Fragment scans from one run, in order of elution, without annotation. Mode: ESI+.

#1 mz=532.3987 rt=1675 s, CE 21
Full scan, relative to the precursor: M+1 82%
main peaks: [62.757,66.566,75.503,127.850,129.187,142.123,185.918]

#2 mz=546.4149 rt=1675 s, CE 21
main peaks: [65.986,116.873,137.131,226.905,494.341]

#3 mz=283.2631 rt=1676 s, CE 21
main peaks: [283.263]
other peaks: [65.043,133.086,164.804,212.974]

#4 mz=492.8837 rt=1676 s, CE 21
main peaks: [102.128]
other peaks: [79.945,85.101,95.125,103.131,134.174,137.104,138.873,158.964,160.072,231.833,391.284,492.884]

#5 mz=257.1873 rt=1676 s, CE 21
main peaks: [257.188]
other peaks: [68.901,95.077,195.013,195.102]

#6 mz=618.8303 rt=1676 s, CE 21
main peaks: [66.972,77.881,80.948,145.997,149.013,158.964,218.806,227.181,260.928,278.059,347.419,508.475,543.304,593.221]

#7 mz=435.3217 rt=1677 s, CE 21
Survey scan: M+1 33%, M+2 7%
main peaks: [203.085]
other peaks: [100.987,191.826,192.822]

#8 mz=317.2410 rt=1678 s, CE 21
main peaks: [102.128,166.126]
other peaks: [62.986,178.020,283.907,294.695]

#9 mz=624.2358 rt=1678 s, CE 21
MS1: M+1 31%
main peaks: [80.956,221.084,239.094,295.104,544.913,624.238]

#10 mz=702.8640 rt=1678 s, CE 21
main peaks: [76.077,76.361,83.387,83.510,115.691,123.243,125.823,147.285,245.379,328.615,635.565]

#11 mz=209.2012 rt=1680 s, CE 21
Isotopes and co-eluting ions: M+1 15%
main peaks: [209.201]
other peaks: [91.127,149.023,167.034,193.022,202.090]

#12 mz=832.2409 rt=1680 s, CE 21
main peaks: [203.085,355.070,832.240]
other peaks: [102.904,149.045,188.834,218.803,221.085,281.052,299.062,341.020,350.167,359.029,429.088,527.213]

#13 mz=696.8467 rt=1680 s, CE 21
main peaks: [158.964,249.835,350.197,672.070]

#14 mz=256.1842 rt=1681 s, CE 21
main peaks: [256.184]
other peaks: [88.076,102.091,194.009,203.085]

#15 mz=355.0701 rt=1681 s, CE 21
main peaks: [355.070]
other peaks: [73.047,187.230,269.135,285.009,311.771]

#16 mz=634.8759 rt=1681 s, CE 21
main peaks: [93.072,118.957,212.966,271.831,306.747,355.052,460.185]

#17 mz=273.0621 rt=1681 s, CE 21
main peaks: [202.090,203.085]
other peaks: [92.889,129.039]

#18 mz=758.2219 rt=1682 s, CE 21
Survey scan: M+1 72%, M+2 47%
main peaks: [299.062,758.222]
other peaks: [149.045,151.113,221.084,225.043,239.095,281.052,334.406,341.018,355.070,359.029,415.036,429.089,503.107,626.513,632.248,632.622]

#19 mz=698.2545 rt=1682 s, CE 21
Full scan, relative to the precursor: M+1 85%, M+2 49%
main peaks: [202.090,221.084,225.043,239.095,295.102,698.254]
other peaks: [88.983,93.884,102.930,104.914,242.876,299.062,599.083,681.319]

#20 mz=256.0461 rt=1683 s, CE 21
main peaks: [194.009,203.086,256.046]
other peaks: [71.086,88.076]

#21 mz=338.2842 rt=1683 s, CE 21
main peaks: [256.263,338.285]
other peaks: [57.070,59.953,71.033,134.105,193.774,212.927,260.953,321.316]

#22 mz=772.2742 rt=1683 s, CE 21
main peaks: [91.119,104.862,109.897,114.138,225.042,239.094,295.103,317.137,625.027,772.273]

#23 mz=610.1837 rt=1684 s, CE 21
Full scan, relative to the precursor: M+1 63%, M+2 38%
main peaks: [203.085,355.070,610.184]
other peaks: [73.047,97.865,109.142,158.907,221.085,229.105,239.095,281.052,299.062,329.699]

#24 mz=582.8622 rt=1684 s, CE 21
main peaks: [63.379,87.014,91.697,111.097,167.347,229.660,269.627,281.626,306.628,334.667]

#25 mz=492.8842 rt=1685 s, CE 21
main peaks: [102.128]
other peaks: [85.101,103.131,118.155,158.964,220.935,271.968,280.949,365.088,410.094,492.884]

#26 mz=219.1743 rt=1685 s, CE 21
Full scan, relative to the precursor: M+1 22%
main peaks: [203.085,219.174]
other peaks: [80.999,123.081]

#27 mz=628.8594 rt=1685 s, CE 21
main peaks: [158.964,202.078,492.884]
other peaks: [79.078,167.086,300.865,523.722,526.226]

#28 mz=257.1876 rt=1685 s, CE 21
main peaks: [202.078,257.188]
other peaks: [59.049,70.048,118.957,197.087]

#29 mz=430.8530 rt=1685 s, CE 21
main peaks: [158.964,202.078,430.854]
other peaks: [98.984,133.101,181.225,185.189,203.084,229.793,294.879]

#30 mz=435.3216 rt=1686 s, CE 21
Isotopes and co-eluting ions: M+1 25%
main peaks: [81.028,82.056,82.938,116.920,124.025,250.158,256.741,318.004,349.656]

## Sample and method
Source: Homo sapiens; human cytomegalovirus
Acquired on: Thermo Orbitrap Exploris 240
Strain: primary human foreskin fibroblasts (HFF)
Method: positive mode, reversed phase C18
Time: 72 hours post infection
Material: cultured primary fibroblast cells
Treatment: HCMV infection with vehicle (water)
Sample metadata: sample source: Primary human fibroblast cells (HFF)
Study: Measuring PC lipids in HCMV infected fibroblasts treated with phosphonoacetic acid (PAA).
